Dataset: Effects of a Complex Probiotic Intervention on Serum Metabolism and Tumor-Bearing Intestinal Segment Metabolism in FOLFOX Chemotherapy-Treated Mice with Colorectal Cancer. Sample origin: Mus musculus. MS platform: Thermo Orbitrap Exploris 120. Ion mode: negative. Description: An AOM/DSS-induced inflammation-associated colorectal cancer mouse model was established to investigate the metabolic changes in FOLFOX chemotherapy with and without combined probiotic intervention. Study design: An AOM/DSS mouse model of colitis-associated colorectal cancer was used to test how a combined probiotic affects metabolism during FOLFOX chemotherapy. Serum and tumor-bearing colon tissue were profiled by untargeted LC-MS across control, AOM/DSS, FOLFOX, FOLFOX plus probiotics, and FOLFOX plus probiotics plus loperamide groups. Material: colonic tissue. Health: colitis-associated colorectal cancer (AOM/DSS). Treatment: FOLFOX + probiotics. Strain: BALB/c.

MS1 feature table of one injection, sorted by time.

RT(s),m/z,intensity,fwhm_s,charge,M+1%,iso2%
87,99.021,1.8e5,11,-,-,-
87,300.016,1.6e5,5,-,-,-
87,337.061,1.6e5,3,-,-,-
87,300.021,1.6e5,4,-,-,-
87,230.968,1.5e5,5,-,-,-
88,163.040,2.4e5,15,-,-,-
88,375.967,1.9e5,5,-,-,-
88,842.590,1.6e5,13,-,-,-
88,114.936,1.5e5,14,-,-,-
89,181.050,1.3e6,5,1,11,-
89,192.066,3.3e5,5,-,-,-
89,174.022,2.5e5,7,-,-,-
89,239.039,2.1e5,5,-,-,-
89,198.907,1.6e5,16,-,-,-
89,191.013,1.5e5,19,-,-,-
89,102.019,6.7e5,33,-,-,-
89,164.057,3.0e5,5,-,-,-
89,159.040,2.8e5,13,-,-,-
89,226.017,1.8e5,5,-,-,-
90,162.041,4.9e5,8,-,-,-
90,816.575,4.0e5,15,1,49,-
90,386.210,2.5e5,4,-,-,-
90,841.575,1.7e5,24,-,-,-
91,263.139,4.5e5,5,-,-,-
91,307.050,3.3e5,5,-,-,-
91,275.103,2.8e5,4,-,-,-
91,167.034,2.3e5,7,-,-,-
91,192.958,2.1e5,24,-,-,-
91,176.980,1.9e5,24,-,-,-
92,305.053,1.1e6,5,-,-,-
92,410.150,1.0e6,5,1,17,41
92,374.174,9.8e5,6,1,17,-
92,243.170,8.6e5,8,1,15,-
92,437.169,8.5e5,6,1,24,-
92,332.072,7.2e5,6,-,-,-
92,192.033,6.5e5,7,-,-,-
92,191.078,1.8e5,4,-,-,-
93,141.980,1.1e6,4,-,-,-
93,224.961,1.1e6,5,-,-,-
93,233.029,9.8e5,32,-,-,-
93,240.935,5.6e5,4,-,-,-
93,197.942,4.6e5,5,-,-,-
93,302.957,4.0e5,4,-,-,-
93,325.183,3.7e5,34,-,-,-
93,225.112,2.9e5,6,-,-,-
93,213.916,2.0e5,4,-,-,-
93,415.160,1.7e5,4,-,-,-
93,199.939,1.7e5,4,-,-,-
93,98.031,1.6e5,17,-,-,-
93,470.278,1.5e5,7,-,-,-
93,98.020,4.3e5,5,-,-,-
93,261.127,3.7e5,7,-,-,-
93,318.931,3.2e5,3,-,-,-
93,372.212,3.2e5,5,-,-,-
93,435.208,1.9e5,9,-,-,-
93,408.189,1.8e5,4,-,-,-
93,407.279,1.6e5,8,-,-,-
93,950.644,1.6e5,4,-,-,-
93,319.096,1.5e5,3,-,-,-
94,131.034,4.2e5,18,-,-,-
94,397.081,3.8e5,5,-,-,-
94,100.029,3.0e5,23,-,-,-
94,392.045,2.4e5,4,-,-,-
94,408.018,1.5e5,3,-,-,-
94,147.011,1.5e5,25,-,-,-
95,188.092,1.3e6,5,1,8,-
95,182.075,8.9e5,5,-,-,-
95,375.108,6.1e5,5,-,-,-
95,219.058,4.1e5,5,-,-,-
95,357.097,3.1e5,5,-,-,-
95,257.014,2.7e5,5,-,-,-
95,178.050,2.6e5,4,-,-,-
95,139.092,2.6e5,4,-,-,-
95,458.347,2.2e5,7,-,-,-
95,243.037,2.1e5,4,-,-,-
95,467.299,2.1e5,9,-,-,-
95,419.063,2.0e5,3,-,-,-
95,197.807,1.8e5,20,-,-,-
95,133.050,1.6e5,7,-,-,-
95,524.317,1.5e5,7,-,-,-
95,221.055,1.4e5,3,-,-,-
95,223.075,1.5e6,5,-,-,-
95,847.640,7.8e5,10,1,52,35
95,98.020,5.8e5,10,-,-,-
95,874.661,5.8e5,9,1,50,-
95,241.040,5.6e5,5,-,-,-
95,159.029,4.7e5,29,-,-,-
95,268.059,4.3e5,5,-,-,-
95,265.084,3.8e5,5,-,-,-
95,180.033,3.5e5,5,-,-,-
95,155.983,3.0e5,19,-,-,-
95,374.124,2.5e5,5,-,-,-
95,99.021,2.5e5,23,-,-,-
95,304.095,2.3e5,4,-,-,-
95,284.033,2.1e5,4,-,-,-
95,283.190,1.9e5,11,-,-,-
95,843.609,1.6e5,7,-,-,-
96,845.628,9.3e5,9,1,70,-
96,871.688,7.6e5,7,1,51,-
96,176.038,6.8e5,5,-,-,-
96,94.980,6.6e5,34,-,-,-
96,98.028,4.8e5,16,-,-,-
96,285.206,2.5e5,9,-,-,-
96,215.032,2.0e5,9,-,-,-
96,301.158,1.6e5,3,-,-,-
96,185.038,1.5e5,17,-,-,-
97,869.672,1.2e6,7,1,46,-
97,872.648,7.3e5,8,1,52,-
97,180.027,6.0e5,19,-,-,-
97,102.031,5.4e5,27,-,-,-
97,213.066,3.6e5,12,-,-,-
97,219.038,2.9e5,15,-,-,-
97,469.192,2.8e5,5,-,-,-
97,406.196,2.6e5,7,-,-,-
97,354.039,2.5e5,11,-,-,-
97,311.167,2.3e5,36,-,-,-
97,843.657,2.2e5,7,1,62,-
97,867.657,2.2e5,5,1,57,-
97,247.054,1.7e5,11,-,-,-
97,113.024,1.7e5,28,-,-,-
97,403.084,1.5e5,3,-,-,-
97,333.111,1.1e6,6,1,14,-
97,172.097,6.4e5,5,-,-,-
97,273.006,5.4e5,5,-,-,-
97,396.107,4.8e5,5,-,-,-
97,818.593,4.0e5,17,1,75,-
97,844.610,2.4e5,15,-,-,-
97,143.991,2.4e5,25,-,-,-
97,183.001,2.1e5,16,-,-,-
97,841.642,1.8e5,7,1,78,-
97,442.173,1.8e5,6,-,-,-
97,369.088,1.6e5,4,-,-,-
97,171.957,1.5e5,16,-,-,-
97,118.992,1.5e5,22,-,-,-
97,224.048,1.5e5,11,-,-,-
98,199.037,1.6e6,5,1,7,36
98,290.051,8.0e5,24,-,-,-
98,324.122,3.3e5,4,-,-,-
98,97.040,2.5e5,31,-,-,-
98,208.061,2.3e5,5,-,-,-
98,295.061,2.3e5,21,-,-,-
98,72.009,1.8e5,30,-,-,-
98,768.568,1.5e5,6,-,-,-
99,117.019,1.6e6,36,-,-,-
99,144.030,6.6e5,35,-,-,-
99,111.947,5.9e5,34,-,-,-
99,83.025,5.2e5,30,-,-,-
99,240.035,5.0e5,19,-,-,-
99,815.626,4.8e5,7,1,43,-
99,791.577,4.2e5,7,-,-,-
99,163.061,4.0e5,5,-,-,-
99,276.071,3.5e5,24,-,-,-
99,245.092,3.4e5,5,-,-,-
99,256.012,2.4e5,20,-,-,-
99,817.640,1.9e5,5,-,-,-
99,120.020,1.5e5,28,-,-,-
99,73.029,6.7e5,34,-,-,-
99,84.620,6.2e5,3,-,-,-
99,296.099,4.2e5,7,-,-,-
99,795.494,2.4e5,7,-,-,-
99,293.064,2.0e5,3,-,-,-
99,850.536,1.9e5,5,-,-,-
99,413.275,1.8e5,3,-,-,-
99,294.077,1.6e5,23,-,-,-
100,177.040,6.0e5,29,-,-,-
100,275.031,4.2e5,5,-,-,-
100,248.012,3.5e5,5,-,-,-
100,219.977,2.3e5,25,-,-,-
100,588.359,1.7e5,3,-,-,-
100,561.340,1.6e5,3,-,-,-
100,813.466,1.4e5,4,-,-,-
101,382.080,1.2e6,5,-,-,-
101,792.584,8.6e5,8,1,53,-
101,253.049,7.4e5,5,-,-,-
101,364.069,5.7e5,5,-,-,-
101,148.043,5.7e5,5,-,-,-
101,142.050,5.5e5,5,-,-,-
101,822.510,4.0e5,7,1,59,52
101,151.039,4.0e5,6,-,-,-
101,381.114,3.6e5,3,-,-,-
101,226.030,3.5e5,4,-,-,-
101,272.056,3.5e5,5,-,-,-
101,838.485,3.3e5,6,1,46,48
101,837.595,3.1e5,7,1,54,-
101,98.030,3.1e5,11,-,-,-
101,865.505,3.1e5,6,1,52,-
101,811.467,2.0e5,7,-,-,-
101,291.005,1.8e5,4,-,-,-
101,119.016,1.4e5,24,-,-,-
101,787.595,1.7e6,5,1,46,-
101,735.518,1.2e6,7,1,45,-
101,115.040,9.4e5,9,-,-,-
101,892.619,7.6e5,5,1,51,20
101,790.569,7.2e5,7,-,-,-
101,114.019,5.0e5,36,-,-,-
101,121.029,4.4e5,32,-,-,-
101,849.531,4.4e5,7,-,-,-
101,381.096,4.3e5,5,-,-,-
101,453.153,4.1e5,4,-,-,-
101,203.022,4.0e5,25,-,-,-
